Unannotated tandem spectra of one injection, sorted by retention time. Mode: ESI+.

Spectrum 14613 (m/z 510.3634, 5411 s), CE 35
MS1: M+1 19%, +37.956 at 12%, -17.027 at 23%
171.0055:142 177.0955:83 183.2185:147 220.1308:220 256.0414:129 266.1791:79 292.3015:77 294.3574:304 299.1870:204 314.6670:159 328.1350:54 338.1019:106 341.3093:94 346.2986:95 366.8942:69 375.1519:65 376.2859:43 377.3566:210 379.1392:159 417.1747:89 420.4701:249 421.2484:83 423.4855:65 429.1299:77 436.4311:152 449.4786:88 466.2706:66 474.8201:94 478.3946:67 480.4283:203 482.5683:115 492.2217:999 493.3564:83 500.8030:71

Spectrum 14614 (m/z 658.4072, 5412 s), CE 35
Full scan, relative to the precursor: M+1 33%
517.4053:999 560.4490:27 640.4171:631

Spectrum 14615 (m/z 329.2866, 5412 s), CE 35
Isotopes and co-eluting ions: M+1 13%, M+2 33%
157.1235:22 170.8859:23 174.8402:24 181.0592:23 197.0856:36 229.1704:29 234.1277:20 243.0402:24 250.9044:155 252.9697:192 255.1477:66 270.2966:25 282.9313:63 287.9849:24 293.1849:98 297.2218:63 301.2129:36 311.1627:999

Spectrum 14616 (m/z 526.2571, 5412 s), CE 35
183.9661:99 186.0697:243 189.1533:220 191.0905:99 193.2152:204 206.0982:125 226.8287:82 228.8997:108 234.9380:99 247.1533:289 248.2715:180 251.2562:117 259.1120:223 279.3311:162 299.0227:134 312.2983:150 318.3869:116 321.3995:190 324.1689:134 325.1381:82 340.7310:105 346.0753:355 375.1976:82 385.1374:125 393.1146:142 394.8903:134 422.9733:152 426.4303:160 452.4354:458 466.5310:187 471.4584:382 477.0062:768 507.4278:999 508.5220:955 509.2399:453 516.7277:198

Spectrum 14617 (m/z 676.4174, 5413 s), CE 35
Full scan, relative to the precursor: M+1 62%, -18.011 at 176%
211.0108:128 255.1641:389 260.1796:151 313.2581:206 314.3243:518 327.2203:150 337.4006:411 426.3984:292 427.2452:245 435.4413:173 475.0500:307 477.3524:128 484.1648:389 491.3234:288 492.7736:262 506.1258:244 518.3979:176 522.5123:150 525.5883:212 530.3802:139 535.2541:179 541.4977:222 561.7026:444 571.0540:164 574.3809:139 584.4253:178 586.7844:458 615.3868:354 617.7621:514 619.5176:145 629.9680:128 640.9280:245 642.5710:128 649.4339:516 657.7891:999 659.6487:150

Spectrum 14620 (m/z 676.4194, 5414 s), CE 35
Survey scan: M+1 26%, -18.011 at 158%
213.9638:93 221.1949:89 243.0837:104 255.1513:242 281.0186:551 342.1771:104 352.9504:118 362.2982:214 447.3249:89 449.9816:94 463.3881:125 478.3204:261 487.1384:161 491.1664:157 492.6522:85 501.4370:161 535.3826:183 551.4937:122 557.6703:115 559.9204:172 572.4727:184 576.2603:282 590.0099:89 600.3406:118 602.4135:213 604.7676:161 618.6044:125 623.6252:148 626.9427:249 630.6586:282 632.1379:214 640.3056:150 641.6094:111 645.0035:150 648.4559:132 658.3344:999

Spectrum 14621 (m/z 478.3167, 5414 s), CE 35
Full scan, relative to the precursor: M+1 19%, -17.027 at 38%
169.0605:84 179.0584:59 187.1122:53 212.2292:75 215.2579:50 217.1046:50 234.8675:74 243.0969:56 248.8954:82 271.1107:93 296.9944:441 306.3270:47 318.0813:62 328.1939:275 331.1096:62 337.1753:102 344.1276:73 361.2196:56 374.8298:47 376.1160:59 378.3196:81 392.4402:71 397.3720:53 404.4062:93 417.2568:68 424.2160:139 432.4429:144 441.8206:53 442.8665:59 450.5416:90 451.4019:113 458.4549:47 460.3397:688 461.2057:999 462.2956:50 469.4181:223

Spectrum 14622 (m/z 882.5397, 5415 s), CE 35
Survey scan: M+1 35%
330.8674:310 363.4239:499 391.4401:378 393.1399:370 408.8459:678 526.6891:315 551.4548:290 565.0494:209 612.1078:170 638.7180:209 658.6752:190 684.5868:230 689.6857:210 720.1103:635 744.5168:693 761.4827:999 794.4067:478 822.4301:190 824.4627:915 838.6208:350 864.8592:925

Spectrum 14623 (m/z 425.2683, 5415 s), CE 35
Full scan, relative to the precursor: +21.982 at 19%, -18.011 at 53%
191.0555:89 195.1188:73 197.2388:42 203.2324:73 209.1748:36 211.9598:42 221.2409:38 253.0364:73 267.1413:50 297.1413:56 307.0847:146 312.3348:52 317.2245:36 325.1650:51 327.4041:71 329.3380:36 335.2085:65 336.2073:36 339.0490:83 351.3212:76 356.9836:41 364.8830:174 366.3322:69 367.0340:173 371.4330:47 378.0048:38 379.0495:146 380.2340:204 383.3203:52 389.3504:192 392.2471:51 398.3997:54 405.2419:38 407.3575:999 408.4994:282 409.8372:70

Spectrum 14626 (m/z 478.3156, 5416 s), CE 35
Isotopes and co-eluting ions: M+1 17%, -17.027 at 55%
182.8156:34 195.0112:21 205.1664:28 237.1262:38 245.1342:28 255.1743:64 264.2783:34 280.8950:24 294.3685:39 297.2939:51 307.1194:81 327.2074:21 327.9030:30 337.3106:95 350.2066:23 356.9804:34 359.0404:45 360.3097:23 361.3177:24 378.9234:25 385.2102:37 391.7357:28 392.4577:25 403.8020:122 414.4787:37 419.4100:34 428.1745:40 429.2367:41 443.2323:39 446.9611:51 459.8119:181 460.8881:999 462.7403:56 469.4371:56

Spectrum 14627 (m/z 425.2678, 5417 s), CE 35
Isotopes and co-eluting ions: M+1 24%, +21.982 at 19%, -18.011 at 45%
136.9192:33 180.8694:100 185.0620:47 206.2197:39 210.1913:39 213.2540:36 233.0110:68 235.0133:35 243.1600:38 251.1951:78 255.8902:34 266.0730:39 272.1443:47 277.1868:45 295.1804:76 307.0646:34 309.2673:61 311.1675:63 323.3213:109 337.3360:96 339.3369:61 347.1877:71 351.2162:128 361.8193:38 363.2029:52 365.3385:268 367.1610:44 377.3058:54 379.2359:136 380.3581:37 389.3579:53 393.0988:87 401.6784:38 406.7106:180 407.3657:999 408.3031:217

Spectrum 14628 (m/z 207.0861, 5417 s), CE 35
68.8986:35 82.9739:35 87.0161:23 88.9818:165 110.9204:122 123.1044:96 128.9407:263 133.0759:343 145.0522:227 147.0980:227 151.0486:716 161.1434:53 165.0830:35 166.0018:25 174.9630:54 176.1033:370 177.1048:125 179.1118:75 189.0326:999 192.1258:83

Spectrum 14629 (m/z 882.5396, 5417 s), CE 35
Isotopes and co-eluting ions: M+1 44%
313.1852:125 429.0569:81 562.6217:74 617.4362:81 633.2530:81 643.9381:145 676.3939:95 720.5573:999 723.9559:81 793.4509:217 795.4382:88 822.2288:170 836.1736:88 836.8654:195 852.8629:53

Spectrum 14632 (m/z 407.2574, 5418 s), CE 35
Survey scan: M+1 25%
156.9932:179 169.1148:183 181.1341:205 195.1034:323 197.0351:267 209.0758:209 211.1294:321 221.2168:549 233.1143:310 239.1569:890 245.1819:207 247.1918:322 251.1841:175 253.0386:289 263.2121:166 265.2996:199 267.1521:169 273.1262:175 275.1579:373 277.1456:172 285.2156:434 287.1556:277 297.3163:439 298.2412:688 299.2171:329 301.2155:181 305.2188:212 307.2580:343 315.1430:166 324.2159:314 331.1457:393 347.2150:233 349.3220:376 371.3688:167 379.2997:356 389.2307:999

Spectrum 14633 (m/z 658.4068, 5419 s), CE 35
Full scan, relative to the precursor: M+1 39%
378.2239:30 397.1470:24 462.3459:26 485.3696:22 517.3356:151 518.5012:999 561.5505:63 641.3232:805 641.9681:36

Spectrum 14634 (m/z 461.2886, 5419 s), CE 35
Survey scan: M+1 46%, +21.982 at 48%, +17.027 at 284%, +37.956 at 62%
147.0704:292 169.1131:90 179.2164:41 192.9562:556 207.1442:144 211.0281:113 229.1749:89 237.2581:48 241.1600:58 243.3047:63 248.9477:49 279.3513:156 285.1465:182 287.2729:67 296.8986:590 299.2712:55 303.2077:135 313.2181:47 327.2120:85 333.3695:145 341.2306:53 345.2593:83 351.2386:240 369.3939:420 371.2253:46 373.2296:72 380.3091:92 386.6814:168 387.3929:154 403.2652:87 415.0874:129 423.2735:41 425.8780:68 443.4493:999 446.0540:46 452.1048:211

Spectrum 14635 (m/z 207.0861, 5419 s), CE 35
68.9498:56 82.9084:29 86.9987:20 88.9823:138 98.9617:44 110.9967:96 118.9253:29 123.0136:43 128.8559:227 133.0420:355 136.8806:23 145.0692:271 146.9046:175 149.0578:41 150.9741:843 161.0885:37 165.1058:44 165.9642:24 176.0460:337 177.1273:102 179.0377:91 189.0830:999 192.0424:53

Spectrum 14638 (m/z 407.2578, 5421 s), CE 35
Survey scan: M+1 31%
155.1113:170 157.1268:204 169.0285:268 185.0631:186 195.1746:216 199.0357:143 207.0890:145 209.1289:204 211.1494:453 221.2211:392 233.0842:257 235.0623:211 237.2347:139 239.0998:871 245.1815:290 247.1551:242 249.1174:202 263.2502:149 265.2642:267 273.3362:212 275.2751:338 281.1863:185 285.2581:219 287.2055:236 297.3225:198 298.2131:782 299.2221:268 301.2223:338 305.1459:185 307.2088:329 311.2806:322 331.2650:324 347.2226:187 349.2573:490 379.2970:202 389.2422:999

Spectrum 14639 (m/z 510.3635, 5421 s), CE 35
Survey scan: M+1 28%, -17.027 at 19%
178.9137:83 244.1677:98 263.2296:176 279.3007:126 311.2184:101 319.9915:151 323.2523:141 339.2990:83 365.3985:279 367.1050:197 378.9589:243 381.3348:176 383.2835:76 391.3969:131 395.2696:77 397.2043:71 405.3387:132 408.1951:174 421.9697:127 423.4123:211 425.1716:163 431.3018:267 439.1104:82 441.4212:81 442.9208:112 449.1517:106 451.3692:292 453.3514:502 455.3218:93 463.0948:92 465.3618:187 467.2968:207 475.4859:178 479.5463:107 483.0266:81 493.3669:999

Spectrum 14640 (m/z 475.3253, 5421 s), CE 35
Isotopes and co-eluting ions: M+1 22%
201.0546:27 239.1716:49 271.0655:105 313.2764:999 341.1626:63 354.8458:35 383.2723:43 385.2747:27 417.3268:31 419.2248:57 421.4051:34 457.2525:359

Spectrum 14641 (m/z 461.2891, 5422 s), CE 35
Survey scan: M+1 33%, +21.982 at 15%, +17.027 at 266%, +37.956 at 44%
146.8329:121 173.1554:132 181.0615:94 193.1413:213 207.1034:258 208.7897:83 213.1216:99 215.0541:112 226.7931:82 229.2776:89 239.2878:170 249.2888:124 255.0399:210 279.1085:666 281.2737:125 285.2388:121 295.3012:72 297.0615:801 313.1456:72 333.1434:124 339.3905:97 341.1303:118 351.2130:75 355.6550:183 358.8445:68 363.4287:111 369.3981:374 373.1912:195 387.4269:128 399.1993:75 403.1826:145 415.4737:148 417.1502:79 425.0290:82 433.2917:347 443.2663:999

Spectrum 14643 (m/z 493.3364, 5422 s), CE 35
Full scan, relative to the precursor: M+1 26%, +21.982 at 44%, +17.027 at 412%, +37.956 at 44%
165.0977:77 187.0200:208 195.1578:147 196.0613:122 212.9658:55 216.9953:65 239.2955:60 243.1292:95 261.1158:68 266.9098:55 268.2708:185 271.0818:249 279.1503:231 307.3128:136 323.3254:55 327.1979:114 335.3986:159 337.3882:64 359.1400:87 361.2944:189 375.4533:332 388.6787:55 399.2534:77 405.3196:202 408.3357:73 408.9474:126 419.4051:221 431.4759:82 435.5143:275 444.1883:117 446.7828:50 447.3853:255 448.2709:122 457.3405:136 474.8582:109 475.5008:999

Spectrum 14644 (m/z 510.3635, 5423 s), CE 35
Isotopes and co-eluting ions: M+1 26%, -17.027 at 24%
183.1888:156 221.1696:82 227.0331:88 241.2635:119 257.0416:113 262.9876:144 266.9154:218 277.3226:195 295.0389:119 309.3329:76 313.1523:143 327.3996:125 335.3242:100 337.2092:330 343.2363:107 345.2365:125 350.9152:360 379.1374:369 382.4120:144 383.2687:102 387.3958:145 391.0219:151 395.2715:89 397.1712:132 405.4274:356 407.0284:168 419.6617:199 421.0468:144 423.2549:632 440.3547:269 449.4500:165 465.2968:106 475.2031:137 493.3317:999 494.7193:162 505.1870:114

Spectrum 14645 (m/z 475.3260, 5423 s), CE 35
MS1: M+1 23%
239.0712:30 257.2211:29 271.0884:81 313.3381:999 341.2917:38 355.1212:29 359.3128:21 383.1899:35 385.2964:21 393.3886:20 419.1336:40 421.2786:22 439.3744:43 457.3156:335

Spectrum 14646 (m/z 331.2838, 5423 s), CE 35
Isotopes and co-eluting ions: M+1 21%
229.0640:74 252.9938:39 254.9626:81 260.1396:23 267.0287:22 271.2239:28 273.0802:20 275.1699:23 285.2334:36 286.2227:20 313.3316:999 314.2626:39

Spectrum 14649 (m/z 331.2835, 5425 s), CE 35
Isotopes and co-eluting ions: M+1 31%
229.1942:32 253.1607:51 271.1318:21 275.2173:22 313.2988:999

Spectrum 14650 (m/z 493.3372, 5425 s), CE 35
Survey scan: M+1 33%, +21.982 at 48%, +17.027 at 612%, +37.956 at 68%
144.9896:94 146.9810:91 151.1592:99 173.0061:97 191.0879:78 192.0659:177 211.1345:134 223.0135:125 233.1154:220 249.2660:115 279.2782:86 280.3044:146 291.3595:131 293.3054:114 295.1326:81 307.0744:156 309.0073:82 337.4010:135 338.2776:91 345.1522:180 348.1226:92 349.2301:94 350.7645:227 359.2964:193 361.0612:134 405.2653:416 419.2133:359 423.2306:88 433.3047:225 434.4856:187 435.2884:204 439.4792:119 458.3930:131 465.7178:189 475.4537:999 477.1716:92

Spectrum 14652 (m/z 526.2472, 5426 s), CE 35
163.1834:152 201.0714:89 212.2015:164 212.9088:100 237.1603:132 287.3469:176 288.3318:100 301.3323:131 313.7242:183 335.1292:312 357.0507:98 362.3150:346 368.2798:130 376.0181:262 407.3298:567 423.4778:358 424.3469:175 425.3134:173 426.1837:99 430.7264:163 433.5207:196 448.3962:220 451.4882:275 466.4044:999 473.2654:141 477.3378:184 479.9741:290 480.7686:356 482.4812:528 484.8561:143 494.1824:292 495.2164:806 499.3232:167 507.3809:873 508.2155:505 509.4882:901

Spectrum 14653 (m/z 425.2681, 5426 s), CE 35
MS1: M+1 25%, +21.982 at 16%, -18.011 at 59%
122.8753:32 148.9553:32 161.1385:141 181.9818:42 203.2178:48 221.0692:54 235.2178:70 236.9005:32 240.0136:32 241.2675:61 262.1237:70 271.2644:65 273.2637:80 302.1198:39 312.3056:52 319.8700:73 322.3737:42 324.3884:172 327.2939:42 351.2469:86 366.2105:118 368.3600:83 369.2150:80 379.3156:29 380.4265:149 381.3343:152 382.1219:86 392.3943:45 395.0995:39 398.6537:90 403.7271:133 407.7289:850 408.4097:999 409.1766:220 409.8316:127 417.5027:48

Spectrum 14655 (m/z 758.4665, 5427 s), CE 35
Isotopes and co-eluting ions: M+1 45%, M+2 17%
229.1741:222 277.2604:102 281.1395:99 311.1290:84 319.1521:78 335.2271:73 339.9998:95 375.2343:76 394.1251:122 401.7922:110 415.2849:92 431.3154:77 443.2574:119 461.3464:999 479.3928:191 505.4023:90 511.3986:137 525.5660:108 529.3315:220 543.4174:562 547.2970:188 561.4857:424 568.2977:96 571.2787:132 586.4359:110 604.8275:214 605.4485:340 623.4931:113 664.7982:78 669.3547:129 691.1374:107 705.4087:166 722.4422:137 723.0661:80 739.7441:301 740.4844:72

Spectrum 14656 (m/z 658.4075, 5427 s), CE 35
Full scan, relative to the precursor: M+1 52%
397.0261:21 461.4954:21 517.5009:239 518.4769:999 561.4244:53 601.8536:20 640.8070:270 641.5744:661

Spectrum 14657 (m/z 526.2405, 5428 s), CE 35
193.0884:79 211.0919:103 234.9581:108 235.8925:157 255.1188:277 281.1461:140 309.1390:165 310.1053:93 313.1561:108 327.3004:109 340.0522:86 341.0776:222 346.7696:101 352.9825:65 374.8879:66 379.2104:144 384.4022:72 416.9772:80 424.4483:108 435.5259:172 437.3864:186 462.9373:86 464.2183:100 465.2041:115 468.3904:205 471.4739:249 481.5063:272 489.2635:115 491.7331:224 494.3734:237 495.3732:93 496.3029:271 497.2934:291 507.4009:165 508.2523:999 509.2334:179

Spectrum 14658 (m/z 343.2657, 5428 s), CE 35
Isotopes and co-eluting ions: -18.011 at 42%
247.2765:25 255.2587:20 301.0786:25 307.3047:78 325.1705:999

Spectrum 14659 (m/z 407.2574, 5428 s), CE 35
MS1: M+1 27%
169.1667:61 180.9068:80 195.1264:122 207.0543:63 211.1359:127 212.1709:116 221.2752:166 233.2255:65 235.2266:71 236.2243:75 239.1584:87 240.0794:301 246.1949:125 248.1677:69 249.1069:59 251.1668:82 253.9951:81 265.2924:85 276.3048:112 286.1499:106 287.3106:161 298.2603:129 299.3087:339 300.2372:65 301.2079:139 302.2381:102 306.3007:97 308.2971:134 313.9902:79 349.8728:104 351.1379:67 362.1612:96 380.2973:108 389.2978:145 390.3006:999 391.2577:104

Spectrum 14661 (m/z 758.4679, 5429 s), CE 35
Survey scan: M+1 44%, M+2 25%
231.1499:127 278.9750:55 281.2234:73 287.0742:57 307.3608:126 352.4317:57 364.9785:65 372.3139:55 419.3705:85 443.4564:52 449.3397:47 461.3115:999 479.3702:155 480.0938:83 487.4628:104 493.5883:61 500.2045:65 514.6187:62 515.5753:78 525.2884:54 529.4048:237 533.8594:83 543.4630:568 547.2372:75 547.8629:52 561.3742:258 586.6138:88 595.6108:90 607.3632:55 625.1812:124 636.6134:55 696.5877:60 699.6314:111 712.7635:103 714.5208:70 740.3307:406

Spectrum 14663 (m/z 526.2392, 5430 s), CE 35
163.1471:267 202.8683:110 208.1317:170 221.0232:183 243.9413:158 253.2228:141 257.9694:282 275.1782:159 278.9755:98 295.3427:207 299.0136:185 313.2409:423 319.1932:134 341.1196:242 358.3769:220 359.2827:507 362.3340:122 367.6937:279 369.4464:377 391.3027:146 413.2306:364 448.1663:182 452.3652:472 453.0001:218 455.5000:327 457.2386:151 468.2380:430 471.0242:509 473.7084:544 480.3019:329 480.9518:122 485.9805:112 507.5753:733 508.2961:999 509.3033:859 516.9841:122

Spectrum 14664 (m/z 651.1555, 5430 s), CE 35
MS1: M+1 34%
271.0466:999 272.1816:979 380.2998:31 393.0031:34 433.0291:37 434.1403:30 465.5569:23 466.3098:32 476.1442:73 515.0198:30 519.0976:359 520.1313:807 566.0339:154 591.3855:43 615.8568:63 633.5546:117 634.3400:51 634.9963:24

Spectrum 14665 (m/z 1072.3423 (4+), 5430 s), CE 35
409.1571:154 515.5542:76 629.0784:86 650.4909:97 659.2003:51 725.4711:208 754.5849:63 773.5762:50 779.0248:174 792.2800:40 898.4308:64 903.7671:45 908.4551:169 909.5999:187 993.7864:66 1006.9279:128 1019.4390:72 1028.0983:40 1168.7006:61 1169.9819:45 1211.2926:120 1215.9836:144 1234.9764:999 1235.6396:308 1292.7565:486 1295.9592:51 1300.5363:196 1316.0054:154 1370.8378:97 1382.6035:51 1497.0829:82 1497.8405:112 1537.4337:127 1556.3456:110 1784.4681:66 1818.4080:60

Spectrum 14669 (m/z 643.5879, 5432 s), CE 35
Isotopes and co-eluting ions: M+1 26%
265.2625:158 293.3380:59 355.1755:63 371.2328:117 375.2607:83 377.4359:132 383.4133:73 393.2440:203 394.1748:62 411.2114:67 425.4116:102 427.3396:104 433.4920:92 437.3953:164 455.4483:185 457.7842:62 459.4939:69 463.3151:152 487.2326:95 511.2372:239 512.8815:80 517.6091:157 551.4644:62 555.2346:69 569.6821:100 573.5452:62 576.5030:60 581.4644:95 585.3818:223 587.8063:64 594.4868:77 599.8601:92 607.2395:373 611.4814:108 625.0015:368 625.6513:999

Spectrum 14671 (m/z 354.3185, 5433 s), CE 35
128.9995:20 295.3401:51 313.1853:999 331.0289:389 336.3430:589

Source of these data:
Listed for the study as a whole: Petroselinum crispum, blank sample
MS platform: LTQ-FT (Thermo Fisher Scientific)
Run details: treatment: greenhouse grown, 34S labeled; tissue: shoot; organism: Petroselinum crispum; cultivar: Paramount
Project: LC-MS analysis of parsley
